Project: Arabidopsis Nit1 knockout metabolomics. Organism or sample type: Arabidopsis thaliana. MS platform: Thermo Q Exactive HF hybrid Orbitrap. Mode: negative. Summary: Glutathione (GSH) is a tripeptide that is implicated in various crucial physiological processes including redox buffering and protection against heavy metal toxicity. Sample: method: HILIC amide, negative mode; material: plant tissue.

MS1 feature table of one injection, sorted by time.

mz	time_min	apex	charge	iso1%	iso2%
286.8968	2.79	5.7e5	-	-	-
62.5873	2.81	1.9e6	-	-	-
115.9195	2.81	6.3e5	-	-	-
61.5901	2.81	4.2e5	-	-	-
241.8916	2.82	3.5e5	-	-	-
164.9371	2.82	3.0e5	-	-	-
162.9128	2.83	7.8e5	-	-	-
242.8989	2.83	2.1e5	-	-	-
175.0240	2.83	2.1e6	-	-	-
213.9162	2.83	1.3e6	-	-	-
408.0423	2.84	1.1e6	-	-	-
324.0575	2.84	8.3e5	-	-	-
197.9057	2.84	6.3e5	-	-	-
173.0083	2.84	3.1e5	-	-	-
100.9323	2.84	3.1e5	-	-	-
345.0464	2.87	1.7e6	-	-	-
357.1557	2.88	8.2e5	-	-	-
413.0855	2.88	1.8e5	-	-	-
385.1143	2.89	1.6e6	-	-	-
112.0273	2.89	9.5e5	-	-	-
248.8936	2.89	5.8e5	-	-	-
112.0296	2.89	4.2e5	-	-	-
61.3949	2.93	2.0e6	-	-	-
412.0822	2.93	1.7e6	-	-	-
583.1868	2.93	3.4e5	-	-	-
62.1217	2.95	1.5e6	-	-	-
62.0224	2.95	7.8e5	-	-	-
247.8922	2.95	3.7e5	-	-	-
269.9065	2.95	1.8e6	-	-	-
61.9767	2.95	9.0e5	-	-	-
197.9058	2.95	7.4e5	-	-	-
242.8993	2.95	3.5e5	-	-	-
103.9190	2.96	1.4e6	-	-	-
263.0158	2.96	1.3e6	-	-	-
582.1839	2.99	1.7e6	-	-	-
61.5791	2.99	6.5e5	-	-	-
159.9182	2.99	2.9e5	-	-	-
239.9035	3.00	1.4e6	-	-	-
282.9023	3.00	8.5e5	-	-	-
286.8968	3.00	3.5e5	-	-	-
62.5873	3.00	2.2e6	-	-	-
240.9019	3.00	2.0e6	-	-	-
269.9066	3.00	1.6e6	-	-	-
450.1884	3.02	8.0e5	-	-	-
115.9195	3.02	7.0e5	-	-	-
404.0884	3.02	6.7e5	-	-	-
335.0733	3.02	2.6e5	-	-	-
254.0155	3.03	2.6e5	-	-	-
116.9273	3.04	9.8e5	-	-	-
162.9129	3.04	6.4e5	-	-	-
193.9101	3.04	3.4e5	-	-	-
242.8995	3.04	3.2e5	-	-	-
62.3875	3.05	3.6e5	-	-	-
211.0244	3.08	2.0e6	-	-	-
269.9066	3.08	1.3e6	-	-	-
263.0159	3.08	8.5e5	-	-	-
240.0359	3.15	1.4e6	-	-	-
203.0191	3.15	1.3e6	-	-	-
269.9065	3.17	1.0e6	-	-	-
188.9033	3.17	3.8e5	-	-	-
62.5874	3.22	2.2e6	-	-	-
115.9195	3.22	6.8e5	-	-	-
247.8922	3.24	8.1e5	-	-	-
286.8969	3.24	3.1e5	-	-	-
62.5615	3.25	3.5e5	-	-	-
62.3988	3.28	7.7e5	-	-	-
212.0043	3.28	3.7e5	-	-	-
186.9051	3.30	1.2e6	-	-	-
282.1024	3.31	6.3e5	-	-	-
240.9019	3.34	2.5e6	-	-	-
269.9066	3.34	2.4e6	-	-	-
218.1030	3.34	2.2e6	-	-	-
303.8869	3.34	1.8e6	-	-	-
408.0422	3.34	1.6e6	-	-	-
186.9052	3.34	1.5e6	-	-	-
239.9035	3.34	1.5e6	-	-	-
116.9274	3.34	1.4e6	-	-	-
149.9121	3.34	7.8e5	-	-	-
287.0412	3.34	7.1e5	-	-	-
345.0464	3.35	2.3e6	-	-	-
213.9161	3.35	2.2e6	-	-	-
103.9189	3.35	2.0e6	-	-	-
265.9120	3.35	1.2e6	-	-	-
164.9371	3.35	6.4e5	-	-	-
62.3875	3.35	4.0e5	-	-	-
193.9100	3.35	3.5e5	-	-	-
197.9058	3.36	9.0e5	-	-	-
188.9033	3.36	3.9e5	-	-	-
61.3950	3.37	2.3e6	-	-	-
112.0294	3.37	2.4e5	-	-	-
115.9195	3.37	9.4e5	-	-	-
61.5902	3.38	5.6e5	-	-	-
205.9138	3.39	9.4e5	-	-	-
281.0702	3.39	9.0e5	-	-	-
211.9005	3.39	7.5e5	-	-	-
100.9324	3.40	1.1e6	-	-	-
115.0025	3.40	7.6e5	-	-	-
248.9326	3.40	7.0e5	-	-	-
179.0013	3.40	7.0e5	-	-	-
100.0028	3.41	7.8e5	-	-	-
196.9415	3.41	3.7e5	-	-	-
159.8860	3.41	2.9e5	-	-	-
249.8486	3.41	2.0e5	-	-	-
221.8742	3.41	1.8e5	-	-	-
214.8796	3.42	2.5e6	-	-	-
263.0158	3.42	1.2e6	-	-	-
134.8935	3.42	1.2e6	-	-	-
114.0185	3.42	1.1e6	-	-	-
115.0025	3.42	9.8e5	-	-	-
216.8764	3.42	8.3e5	-	-	-
248.9218	3.42	5.8e5	-	-	-
224.8266	3.42	5.7e5	-	-	-
222.8295	3.42	4.9e5	-	-	-
388.0890	3.42	3.2e5	1	16	-
136.8906	3.42	3.1e5	-	-	-
205.0499	3.42	1.8e5	-	-	-
133.0656	3.42	1.8e5	-	-	-
88.0027	3.42	1.8e5	-	-	-
100.9324	3.43	1.8e6	-	-	-
168.8862	3.43	3.8e5	-	-	-
226.8237	3.43	1.8e5	-	-	-
101.9325	3.44	2.5e5	-	-	-
431.1924	3.45	2.4e6	1	23	3
403.0852	3.45	2.2e6	1	16	7
132.8667	3.45	8.7e5	-	-	-
421.0910	3.45	8.6e5	1	16	31
421.1638	3.45	6.7e5	1	20	31
200.0195	3.45	5.2e5	1	9	-
101.0232	3.45	3.4e5	-	-	-
324.0575	3.45	3.0e5	-	-	-
261.0617	3.45	2.2e5	-	-	-
223.0608	3.45	2.1e5	-	-	-
105.0181	3.45	2.1e5	-	-	-
339.1086	3.45	1.9e5	-	-	-
89.0231	3.45	3.9e5	-	-	-
376.0662	3.45	1.9e5	-	-	-
134.8935	3.46	8.7e5	-	-	-
137.0345	3.46	3.7e5	-	-	-
153.8676	3.46	2.6e5	-	-	-
100.0028	3.47	9.4e5	-	-	-
340.0894	3.48	7.8e5	1	14	9
91.0024	3.49	1.8e6	-	-	-
114.0185	3.49	5.6e5	-	-	-
99.0075	3.49	2.8e5	-	-	-
215.0921	3.49	2.2e5	-	-	-
105.0181	3.49	1.9e5	-	-	-
100.0028	3.50	1.3e6	-	-	-
89.0231	3.52	5.6e5	-	-	-
155.8646	3.53	1.8e5	-	-	-
197.8074	3.54	2.2e6	1	3	43
195.8103	3.54	1.6e6	-	-	-
582.1836	3.54	3.3e5	1	32	-
464.1775	3.54	2.8e5	1	22	-
385.0906	3.54	2.8e5	-	-	-
201.8015	3.54	2.1e5	-	-	-
89.0231	3.55	9.4e5	-	-	-
99.0075	3.55	4.2e5	-	-	-
412.1827	3.55	3.8e5	1	15	-
519.1876	3.55	2.7e5	1	29	-
300.0212	3.55	2.0e5	-	-	-
100.9324	3.57	1.7e6	-	-	-
91.0024	3.59	1.7e6	-	-	-
61.9955	3.59	3.1e5	-	-	-
100.0028	3.60	2.2e6	-	-	-
161.0810	3.60	7.7e5	-	-	-
142.9975	3.60	6.9e5	-	-	-
322.0933	3.60	6.0e5	-	-	-
115.0025	3.60	5.7e5	-	-	-
741.4729	3.60	5.3e5	1	46	-
61.9891	3.60	2.4e5	-	-	-
743.4881	3.60	2.3e5	-	-	-
129.0182	3.61	7.6e5	-	-	-
71.0125	3.61	2.8e5	-	-	-
99.0075	3.65	5.6e5	-	-	-
115.0025	3.65	5.2e5	-	-	-
221.0452	3.65	3.0e5	1	17	-
112.9867	3.66	3.6e5	-	-	-
263.9998	3.68	1.8e5	-	-	-
61.9961	3.69	3.2e5	-	-	-
116.9274	3.71	3.7e5	-	-	-
128.0091	3.72	1.4e6	-	-	-
111.0076	3.72	3.6e5	-	-	-
335.0734	3.72	2.0e5	-	-	-
91.0024	3.73	1.7e6	-	-	-
115.0025	3.73	5.1e5	-	-	-
101.0232	3.73	3.6e5	-	-	-
61.9853	3.73	2.7e5	-	-	-
100.9324	3.76	1.9e6	-	-	-
280.0465	3.76	2.3e5	-	-	-
115.9195	3.77	3.6e5	-	-	-
101.0232	3.77	3.6e5	-	-	-
116.9274	3.77	3.5e5	-	-	-
128.0091	3.78	1.7e6	1	4	-
163.0603	3.78	2.9e5	-	-	-
142.9976	3.79	2.1e6	1	6	-
146.9649	3.79	1.7e6	-	-	-
129.0182	3.79	1.6e6	1	6	-
162.9390	3.79	1.1e6	-	-	-
99.0075	3.79	9.7e5	-	-	-
112.9868	3.79	5.2e5	-	-	-
